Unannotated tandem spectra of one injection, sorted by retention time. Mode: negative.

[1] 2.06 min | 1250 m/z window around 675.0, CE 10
strong (>30%): 79.0 97.0 134.1 136.9 138.9 175.0 225.9 243.9 292.8 346.1 462.1 484.1 558.9
medium (5-30%): 99.9 118.9 131.0 147.0 198.9 207.9 216.9 309.8 506.0

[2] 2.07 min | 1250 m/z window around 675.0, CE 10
strong (>30%): 79.0 97.0 118.9 131.0 134.1 136.9 138.9 175.0 207.9 216.9 225.9 243.9 292.8 309.8 462.1 484.1 558.9
medium (5-30%): 99.9 147.0 147.9 158.9 198.9

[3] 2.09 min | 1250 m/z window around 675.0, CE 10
strong (>30%): 79.0 97.0 131.0 134.1 136.9 138.9 175.0 207.9 216.9 225.9 243.9 292.8 462.1 558.9
medium (5-30%): 99.9 118.9 147.0 147.9 158.9 198.9 309.8 484.1

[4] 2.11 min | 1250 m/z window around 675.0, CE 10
strong (>30%): 79.0 131.0 134.1 136.9 138.9 175.0 207.9 216.9 225.9 243.9 292.8 558.9
medium (5-30%): 97.0 99.9 118.9 147.0 147.9 158.9 198.9 290.8 309.8 462.1

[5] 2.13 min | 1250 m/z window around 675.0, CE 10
strong (>30%): 79.0 97.0 118.9 131.0 134.1 136.9 138.9 175.0 207.9 216.9 225.9 243.9 267.1 292.8 558.9
medium (5-30%): 99.9 147.0 147.9 198.9 237.1 309.8 462.1

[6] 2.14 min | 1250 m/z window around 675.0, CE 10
strong (>30%): 79.0 97.0 131.0 134.1 136.9 138.9 175.0 225.9 243.9 267.1 292.8 558.9
medium (5-30%): 99.9 118.9 128.0 147.0 147.9 158.9 198.9 207.9 216.9 309.8

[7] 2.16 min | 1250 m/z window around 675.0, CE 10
strong (>30%): 79.0 97.0 131.0 134.1 138.9 175.0 198.9 207.9 216.9 225.9 243.9 292.8 309.8 558.9
medium (5-30%): 99.9 118.9 136.9 147.0 147.9 196.9 267.1 290.8

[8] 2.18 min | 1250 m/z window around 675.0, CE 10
strong (>30%): 79.0 97.0 131.0 134.1 136.9 138.9 175.0 216.9 225.9 243.9 292.8 309.8 558.9
medium (5-30%): 99.9 118.9 147.0 147.9 158.9 178.9 198.9 207.9 290.8

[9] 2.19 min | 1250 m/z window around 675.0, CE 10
strong (>30%): 79.0 118.9 131.0 134.1 139.0 175.0 207.9 216.9 225.9 243.9 292.8 558.9
medium (5-30%): 97.0 99.9 136.9 147.0 147.9 178.9 196.9 198.9 290.8 309.8

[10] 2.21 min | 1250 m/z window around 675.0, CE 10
strong (>30%): 79.0 147.0 164.1 222.0 292.8 294.0 558.9
medium (5-30%): 97.0 118.9 131.0 134.1 136.9 138.9 147.9 175.0 216.9 225.9 232.1 243.9 284.0 351.1 413.1

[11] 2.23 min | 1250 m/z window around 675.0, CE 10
strong (>30%): 147.0 164.1 222.0 294.0 351.1 413.1
medium (5-30%): 79.0 103.1 138.9 156.0 165.1 175.0 224.0 232.1 284.0 292.8 352.1 397.1 403.1 414.1 532.2 558.9

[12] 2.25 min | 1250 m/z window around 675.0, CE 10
strong (>30%): 147.1 164.1 222.0 294.0 351.1 413.1
medium (5-30%): 79.0 103.1 156.0 165.1 175.0 224.0 232.1 278.1 284.0 292.8 352.1 397.1 403.1 414.1 532.2 558.9

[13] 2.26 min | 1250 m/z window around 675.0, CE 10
strong (>30%): 147.0 164.1 222.0 294.0 351.1
medium (5-30%): 79.0 99.9 103.1 136.9 138.9 165.1 175.0 216.9 224.0 225.9 232.1 243.9 278.1 284.0 292.8 413.1 558.9

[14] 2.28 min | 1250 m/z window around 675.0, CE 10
strong (>30%): 79.0 139.0 147.0 164.1 175.0 222.0 232.1 292.8 294.0 558.9
medium (5-30%): 97.0 118.9 131.0 134.1 136.9 147.9 198.9 207.9 216.9 225.9 243.9 309.8

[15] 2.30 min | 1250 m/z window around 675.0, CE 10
strong (>30%): 79.0 118.9 131.0 134.1 139.0 164.1 175.0 216.9 225.9 243.9 292.8 558.9
medium (5-30%): 97.0 99.9 136.9 147.0 147.9 196.9 198.9 207.9 294.0 309.8

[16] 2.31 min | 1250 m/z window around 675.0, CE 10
strong (>30%): 79.0 97.0 118.9 131.0 134.1 138.9 147.0 175.0 196.9 207.9 216.9 225.9 243.9 292.8 558.9
medium (5-30%): 99.9 136.9 147.9 164.1 198.9 237.1 309.8

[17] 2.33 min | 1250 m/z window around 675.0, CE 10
strong (>30%): 79.0 118.9 131.0 134.1 136.9 138.9 175.0 207.9 216.9 225.9 243.9 292.8 558.9
medium (5-30%): 97.0 99.9 141.0 147.0 147.9 178.9 196.9 198.9 309.8

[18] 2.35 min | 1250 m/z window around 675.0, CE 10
strong (>30%): 79.0 97.0 118.9 131.0 134.1 136.9 138.9 175.0 198.9 207.9 216.9 225.9 243.9 292.8 558.9
medium (5-30%): 99.9 147.0 147.9 178.9 214.9 290.8 309.8

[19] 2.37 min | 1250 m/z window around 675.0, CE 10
strong (>30%): 79.0 97.0 118.9 131.0 134.1 136.9 139.0 147.0 175.0 207.9 216.9 225.9 243.9 292.8 558.9
medium (5-30%): 99.9 147.9 178.9 198.9 237.1 290.8 309.8

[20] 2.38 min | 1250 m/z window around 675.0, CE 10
strong (>30%): 79.0 118.9 131.0 134.1 136.9 138.9 147.0 147.9 175.0 207.9 216.9 225.9 243.9 292.8 309.8 558.9
medium (5-30%): 99.9 113.0 178.9 196.9 198.9 237.1

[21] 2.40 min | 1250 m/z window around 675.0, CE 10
strong (>30%): 79.0 118.9 131.0 134.1 136.9 138.9 147.0 175.0 207.9 216.9 225.9 243.9 292.8 558.9
medium (5-30%): 97.0 99.9 103.0 113.0 147.9 178.9 198.9 309.8

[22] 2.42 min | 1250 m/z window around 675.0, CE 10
strong (>30%): 79.0 99.9 118.9 131.0 134.1 136.9 138.9 175.0 207.9 216.9 225.9 243.9 292.8 558.9
medium (5-30%): 113.0 147.0 147.9 158.9 178.9 196.9 198.9 309.8

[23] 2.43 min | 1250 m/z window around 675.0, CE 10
strong (>30%): 79.0 118.9 131.0 134.1 136.9 138.9 175.0 207.9 216.9 225.9 243.9 292.8 558.9
medium (5-30%): 97.0 99.9 113.0 147.0 147.9 178.9 196.9 198.9 309.8

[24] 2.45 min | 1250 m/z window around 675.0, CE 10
strong (>30%): 79.0 118.9 131.0 134.1 136.9 138.9 175.0 207.9 216.9 225.9 243.9 292.8 558.9
medium (5-30%): 99.9 147.0 147.9 178.9 196.9 198.9 237.1 290.8 309.8

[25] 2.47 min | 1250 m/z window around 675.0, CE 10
strong (>30%): 79.0 118.9 131.0 134.1 136.9 138.9 147.0 175.0 198.9 207.9 216.9 225.9 243.9 292.8 558.9
medium (5-30%): 99.9 113.0 147.9 178.9 196.9 206.1 309.8

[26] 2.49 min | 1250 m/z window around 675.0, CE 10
strong (>30%): 79.0 118.9 131.0 134.1 136.9 138.9 147.9 175.0 207.9 216.9 225.9 243.9 292.8 309.8 558.9
medium (5-30%): 97.0 99.9 147.0 178.9 196.9 198.9 206.1

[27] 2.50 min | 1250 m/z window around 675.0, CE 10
strong (>30%): 79.0 118.9 131.0 134.1 136.9 138.9 147.0 175.0 207.9 216.9 225.9 243.9 292.8 558.9
medium (5-30%): 97.0 99.9 113.0 147.9 178.9 196.9 198.9 309.8

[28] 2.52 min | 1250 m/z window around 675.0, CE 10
strong (>30%): 79.0 99.9 118.9 131.0 134.1 138.9 147.0 175.0 207.9 216.9 225.9 243.9 292.8 558.9
medium (5-30%): 136.9 137.0 147.9 178.9 196.9 198.9 304.9 309.8

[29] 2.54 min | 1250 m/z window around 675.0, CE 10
strong (>30%): 79.0 99.9 118.9 131.0 134.1 136.9 139.0 147.0 147.9 175.0 207.9 216.9 225.9 243.9 292.8 558.9
medium (5-30%): 97.0 178.9 196.9 198.9 290.8 309.8

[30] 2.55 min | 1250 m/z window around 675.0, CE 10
strong (>30%): 79.0 99.9 118.9 131.0 134.1 136.9 138.9 147.0 175.0 207.9 216.9 225.9 243.9 292.8 309.8 558.9
medium (5-30%): 97.0 113.0 147.9 178.9 196.9 198.9

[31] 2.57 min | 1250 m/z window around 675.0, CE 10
strong (>30%): 79.0 118.9 131.0 134.1 136.9 139.0 147.0 147.9 175.0 207.9 216.9 225.9 243.9 292.8 309.8 558.9
medium (5-30%): 97.0 99.9 128.0 178.9 196.9 198.9

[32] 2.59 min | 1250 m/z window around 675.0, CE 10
strong (>30%): 79.0 118.9 131.0 134.1 138.9 146.1 147.0 175.0 207.9 216.9 218.1 225.9 243.9 292.8 558.9
medium (5-30%): 88.0 97.0 99.9 137.0 147.9 196.9 198.9

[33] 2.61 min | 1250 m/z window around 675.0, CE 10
strong (>30%): 79.0 99.9 118.9 131.0 134.1 139.0 146.1 147.0 175.0 198.9 207.9 216.9 218.1 225.9 243.9 292.8 558.9
medium (5-30%): 97.0 147.9 178.9 302.1 309.8

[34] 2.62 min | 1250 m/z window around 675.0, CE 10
strong (>30%): 79.0 99.9 118.9 131.0 134.1 136.9 138.9 147.0 147.9 175.0 207.9 216.9 218.1 225.9 243.9 292.8 558.9
medium (5-30%): 97.0 178.9 196.9 198.9 309.8

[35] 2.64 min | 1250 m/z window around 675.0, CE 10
strong (>30%): 79.0 118.9 131.0 134.1 136.9 138.9 175.0 198.9 207.9 216.9 225.9 243.9 292.8 309.8 558.9
medium (5-30%): 97.0 99.9 113.0 147.0 147.9 178.9 214.9

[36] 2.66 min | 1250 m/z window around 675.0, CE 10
strong (>30%): 79.0 99.9 118.9 131.0 134.1 136.9 138.9 175.0 207.9 216.9 225.9 243.9 292.8 558.9
medium (5-30%): 97.0 113.0 147.0 147.9 178.9 196.9 198.9 309.8

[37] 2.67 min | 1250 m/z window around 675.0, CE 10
strong (>30%): 79.0 118.9 131.0 134.1 136.9 138.9 147.0 175.0 207.9 216.9 225.9 243.9 292.8 558.9
medium (5-30%): 99.9 113.0 147.9 178.9 196.9 198.9 214.9 309.8

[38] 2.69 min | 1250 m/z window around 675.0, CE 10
strong (>30%): 79.0 99.9 118.9 131.0 134.1 136.9 138.9 175.0 198.9 207.9 216.9 225.9 243.9 292.8 558.9
medium (5-30%): 97.0 113.0 147.0 147.9 178.9 196.9 309.8

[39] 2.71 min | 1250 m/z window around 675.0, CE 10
strong (>30%): 79.0 118.9 131.0 134.1 136.9 138.9 147.0 147.9 175.0 207.9 216.9 225.9 243.9 292.8 309.8 558.9
medium (5-30%): 97.0 99.9 113.0 178.9 196.9 198.9

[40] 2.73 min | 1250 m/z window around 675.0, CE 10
strong (>30%): 79.0 118.9 131.0 134.1 138.9 147.0 147.9 175.0 207.9 216.9 225.9 243.9 292.8 558.9
medium (5-30%): 97.0 99.9 113.0 137.0 178.9 196.9 198.9 309.8

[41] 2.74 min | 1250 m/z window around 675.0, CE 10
strong (>30%): 79.0 118.9 131.0 134.1 139.0 147.0 175.0 198.9 207.9 216.9 225.9 243.9 292.8 558.9
medium (5-30%): 97.0 99.9 136.9 147.9 178.9 196.9 274.9 309.8

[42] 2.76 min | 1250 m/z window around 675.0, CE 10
strong (>30%): 79.0 118.9 131.0 134.1 136.9 138.9 147.0 175.0 198.9 207.9 216.9 225.9 243.9 292.8 558.9
medium (5-30%): 99.9 113.0 147.9 178.9 196.9 304.9 309.8

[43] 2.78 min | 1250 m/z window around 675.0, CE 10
strong (>30%): 79.0 99.9 118.9 131.0 134.1 136.9 138.9 147.0 175.0 207.9 216.9 225.9 243.9 292.8 558.9
medium (5-30%): 97.0 113.0 147.9 196.9 198.9 304.9 309.8

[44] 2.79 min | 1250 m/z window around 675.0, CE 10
strong (>30%): 79.0 99.9 118.9 131.0 134.1 136.9 138.9 147.0 175.0 198.9 207.9 216.9 225.9 243.9 292.8 558.9
medium (5-30%): 97.0 113.0 147.9 178.9 196.9 309.8

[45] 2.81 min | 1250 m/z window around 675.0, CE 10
strong (>30%): 79.0 118.9 131.0 134.1 136.9 138.9 147.0 147.9 175.0 198.9 207.9 216.9 225.9 243.9 292.8 558.9
medium (5-30%): 99.9 113.0 178.9 196.9 304.9 309.8

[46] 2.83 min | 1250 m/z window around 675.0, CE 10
strong (>30%): 79.0 99.9 118.9 131.0 134.1 136.9 138.9 147.0 147.9 175.0 198.9 207.9 216.9 225.9 243.9 292.8 558.9
medium (5-30%): 97.0 113.0 178.9 196.9 309.8

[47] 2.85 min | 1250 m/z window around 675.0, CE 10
strong (>30%): 79.0 99.9 118.9 131.0 134.1 136.9 138.9 147.0 147.9 175.0 198.9 207.9 216.9 225.9 243.9 292.8 558.9
medium (5-30%): 113.0 178.9 196.9 214.9 309.8

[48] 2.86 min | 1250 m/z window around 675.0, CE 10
strong (>30%): 79.0 99.9 118.9 131.0 134.1 138.9 147.0 147.9 175.0 198.9 207.9 216.9 225.9 243.9 292.8 558.9
medium (5-30%): 97.0 113.0 136.9 178.9 196.9 309.8

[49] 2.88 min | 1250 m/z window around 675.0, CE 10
strong (>30%): 79.0 99.9 118.9 131.0 134.1 136.9 138.9 147.0 147.9 175.0 207.9 216.9 225.9 243.9 292.8 558.9
medium (5-30%): 97.0 113.0 178.9 196.9 198.9 309.8

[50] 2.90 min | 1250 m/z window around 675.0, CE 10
strong (>30%): 79.0 99.9 118.9 131.0 134.1 139.0 147.0 175.0 207.9 216.9 225.9 243.9 292.8 558.9
medium (5-30%): 97.0 113.0 136.9 147.9 178.9 196.9 198.9 309.8

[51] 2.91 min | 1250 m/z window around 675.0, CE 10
strong (>30%): 79.0 99.9 113.0 118.9 131.0 134.1 136.9 138.9 147.0 147.9 175.0 198.9 207.9 216.9 225.9 243.9 292.8 558.9
medium (5-30%): 97.0 178.9 196.9 309.8

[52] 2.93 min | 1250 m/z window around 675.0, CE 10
strong (>30%): 79.0 97.0 99.9 118.9 131.0 134.1 136.9 138.9 147.0 147.9 175.0 178.9 198.9 207.9 216.9 225.9 243.9 292.8 558.9
medium (5-30%): 113.0 309.8 317.1

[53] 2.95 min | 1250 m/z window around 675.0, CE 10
strong (>30%): 79.0 97.0 118.9 131.0 134.1 136.9 138.9 147.0 147.9 175.0 207.9 216.9 225.9 243.9 292.8 558.9
medium (5-30%): 99.9 178.9 196.9 198.9 309.8 317.1

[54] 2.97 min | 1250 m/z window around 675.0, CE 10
strong (>30%): 79.0 97.0 99.9 116.1 118.9 130.1 131.0 134.1 139.0 147.0 175.0 198.9 203.1 207.9 216.9 225.1 225.9 243.9 287.0 292.8 558.9
medium (5-30%): 147.9

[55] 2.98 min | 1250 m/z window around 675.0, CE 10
strong (>30%): 116.1 130.1 203.1 225.1 287.0 558.9
medium (5-30%): 79.0 99.9 131.0 134.1 136.9 139.0 142.1 175.0 225.9 243.9 261.0 271.1 292.8 333.1 429.2 445.1

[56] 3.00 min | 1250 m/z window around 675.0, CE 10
strong (>30%): 116.1 130.1 203.1 225.1 287.0
medium (5-30%): 79.0 99.9 131.0 134.1 136.9 139.0 142.1 175.0 204.1 243.9 261.0 271.1 292.8 333.1 429.2 445.1 558.9

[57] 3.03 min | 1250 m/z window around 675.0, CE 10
strong (>30%): 79.0 99.9 116.1 118.9 130.1 131.0 134.1 136.9 138.9 147.0 147.9 175.0 203.1 207.9 216.9 225.1 225.9 243.9 287.0 292.8 558.9
medium (5-30%): 198.9

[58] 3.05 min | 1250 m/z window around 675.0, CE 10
strong (>30%): 79.0 99.9 118.9 131.0 134.1 136.9 139.0 147.0 147.9 175.0 198.9 207.9 216.9 225.9 243.9 292.8 558.9
medium (5-30%): 113.0 196.9 203.1 214.9 304.9

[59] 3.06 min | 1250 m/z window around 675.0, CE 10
strong (>30%): 79.0 99.9 118.9 131.0 134.1 136.9 138.9 147.0 147.9 175.0 198.9 207.9 216.9 225.9 243.9 292.8 558.9
medium (5-30%): 113.0 178.9 196.9 214.9 309.8

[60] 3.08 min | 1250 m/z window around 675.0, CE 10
strong (>30%): 79.0 99.9 118.9 131.0 134.1 136.9 138.9 147.0 175.0 198.9 207.9 216.9 225.9 243.9 292.8 558.9 1184.1
medium (5-30%): 113.0 147.9 196.9 309.8 1184.6

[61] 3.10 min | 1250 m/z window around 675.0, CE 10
strong (>30%): 79.0 99.9 113.0 118.9 131.0 134.1 136.9 138.9 147.9 175.0 178.9 198.9 207.9 216.9 225.9 243.9 292.8 558.9 1183.6 1184.1 1184.6 1195.1

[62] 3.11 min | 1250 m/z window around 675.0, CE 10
strong (>30%): 79.0 99.9 118.9 131.0 134.1 136.9 139.0 147.0 175.0 198.9 207.9 216.9 225.9 243.9 292.8 558.9 1183.6 1184.1 1184.6
medium (5-30%): 113.0 147.9 309.8

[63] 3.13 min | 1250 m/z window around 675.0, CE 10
strong (>30%): 79.0 99.9 118.9 131.0 134.1 136.9 138.9 147.0 175.0 198.9 207.9 216.9 225.9 243.9 292.8 558.9 1183.6 1184.1
medium (5-30%): 113.0 147.9 196.9 1184.6

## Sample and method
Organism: Homo sapiens
Instrument: Waters Xevo-G2-S
Material: T cells
Genotype: untransduced (no CAR)
Extract: 80% methanol
Medium: TexMACS with IL-7, IL-15 and 3% human serum
Clinical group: healthy donor
This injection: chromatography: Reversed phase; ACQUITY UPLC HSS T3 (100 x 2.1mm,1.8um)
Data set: Metabolomic analysis of CAR T-cells and untransduced T-cells from healthy donor
